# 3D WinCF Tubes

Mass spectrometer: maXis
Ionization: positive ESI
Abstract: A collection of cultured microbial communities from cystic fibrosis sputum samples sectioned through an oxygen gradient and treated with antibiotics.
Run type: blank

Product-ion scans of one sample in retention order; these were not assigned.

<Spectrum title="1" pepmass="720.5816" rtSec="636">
<MZ>109.0970 121.1064 149.1296 184.0734 277.2196 290.1356 294.2027 447.7115 577.5158 578.5223 579.5271 666.4890 718.4228 718.5613</MZ>
<relInt>10 12 10 100 11 12 14 11 40 36 23 11 11 18</relInt>
</Spectrum>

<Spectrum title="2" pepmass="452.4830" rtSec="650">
<MZ>89.0606 102.0894 107.0861 116.1078 135.1140 162.0503 168.0696 228.2320 229.2267 242.2771 298.7790 313.7646 396.4179 452.4808</MZ>
<relInt>6 7 7 7 6 8 9 10 6 6 7 6 6 100</relInt>
</Spectrum>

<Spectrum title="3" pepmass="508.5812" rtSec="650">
<MZ>89.0569 114.0925 251.1409 256.2700 258.2805 270.3147 284.2974 464.5353 469.3720 492.5504 505.2745 505.5163 506.5223 508.5812</MZ>
<relInt>8 10 9 10 8 8 22 9 9 15 8 10 11 100</relInt>
</Spectrum>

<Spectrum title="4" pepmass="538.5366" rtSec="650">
<MZ>168.0464 252.8797 254.2829 268.3020 282.2794 283.2860 299.3051 299.3634 300.3144 311.3117 375.8346 495.3904 536.4891 536.6150</MZ>
<relInt>12 13 13 14 100 24 22 15 11 13 13 12 41 32</relInt>
</Spectrum>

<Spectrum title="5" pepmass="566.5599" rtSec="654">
<MZ>136.0559 252.2646 264.2665 265.2711 281.2935 282.2766 284.2928 299.2973 309.3297 310.3108 311.3195 313.0744 564.6066 564.6509</MZ>
<relInt>23 27 100 52 23 68 23 30 24 37 34 20 40 20</relInt>
</Spectrum>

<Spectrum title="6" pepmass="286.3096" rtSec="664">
<MZ>119.0717 120.0411 135.0839 146.0592 147.0641 147.0901 175.0641 186.0548 188.0725 189.0763 200.0737 202.0835 214.1234 260.1959</MZ>
<relInt>16 14 16 27 13 15 100 43 17 15 14 19 15 13</relInt>
</Spectrum>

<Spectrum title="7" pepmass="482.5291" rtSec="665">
<MZ>109.0284 160.0320 240.2710 254.1454 254.2832 255.2875 256.2593 258.2794 270.3223 277.0704 282.3130 472.6805 480.5180 482.5280</MZ>
<relInt>14 12 14 12 26 11 19 12 13 11 15 13 44 100</relInt>
</Spectrum>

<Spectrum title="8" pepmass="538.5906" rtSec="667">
<MZ>63.0403 101.0615 165.1187 180.9636 281.2940 282.2783 282.3108 283.2801 284.3338 299.3048 342.1496 478.2416 492.5424 536.6099</MZ>
<relInt>12 13 16 14 16 100 19 40 21 23 13 12 12 34</relInt>
</Spectrum>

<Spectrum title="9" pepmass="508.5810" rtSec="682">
<MZ>125.0694 232.9775 238.2009 256.2650 268.2989 270.3160 282.3204 284.8607 286.2985 362.1764 469.3821 492.5474 506.5480 508.5806</MZ>
<relInt>17 15 15 22 15 15 17 14 14 14 41 14 16 100</relInt>
</Spectrum>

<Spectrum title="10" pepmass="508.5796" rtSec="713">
<MZ>119.0781 120.0955 162.9953 176.0633 254.2843 258.2736 282.2729 286.3015 287.1767 492.5480 494.5538 505.2694 506.5722 508.5820</MZ>
<relInt>12 10 11 11 24 10 11 20 12 17 10 13 17 100</relInt>
</Spectrum>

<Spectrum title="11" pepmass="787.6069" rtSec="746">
<MZ>120.9708 156.0165 167.9819 184.0722 185.0767 186.0803 261.8853 467.3930 476.0709 592.6196 674.5861 725.5057 785.5914 787.6079</MZ>
<relInt>12 10 9 100 12 15 12 9 10 11 10 14 12 24</relInt>
</Spectrum>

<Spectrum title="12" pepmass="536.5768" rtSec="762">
<MZ>162.9961 171.9911 252.8793 256.2633 264.2692 265.2755 281.2878 282.2791 282.3214 283.2854 284.2967 285.2933 436.4846 536.5733</MZ>
<relInt>16 9 9 10 9 12 12 24 29 12 14 10 10 100</relInt>
</Spectrum>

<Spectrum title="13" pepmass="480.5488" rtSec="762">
<MZ>89.0605 105.0122 126.1230 176.0683 214.2541 254.2867 258.2849 282.3145 283.3191 321.1557 395.8831 437.2616 464.5217 480.5524</MZ>
<relInt>11 11 12 13 10 43 16 17 11 12 9 11 13 100</relInt>
</Spectrum>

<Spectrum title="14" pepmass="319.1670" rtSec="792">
<MZ>105.0041 147.0948 180.0715 189.1158 198.0832 213.1150 217.1092 236.1046 237.1143 244.1678 261.1175 277.1299 279.1414 319.1652</MZ>
<relInt>6 7 6 7 10 63 6 12 23 8 9 8 9 100</relInt>
</Spectrum>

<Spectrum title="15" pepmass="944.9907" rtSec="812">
<MZ>211.8110 215.1569 291.0736 312.3606 336.9444 347.9354 463.0830 466.8250 705.6855 745.2648 754.3822 755.0320 823.2825 835.4013</MZ>
<relInt>71 75 83 78 68 61 61 66 66 77 75 63 82 100</relInt>
</Spectrum>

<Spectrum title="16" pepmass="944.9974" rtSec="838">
<MZ>86.0970 217.9593 311.9637 401.9813 407.9095 504.3578 532.9479 606.7054 627.7677 678.5453 749.0737 775.8420 817.7137 944.9845</MZ>
<relInt>45 31 30 38 38 31 33 42 35 31 32 31 31 100</relInt>
</Spectrum>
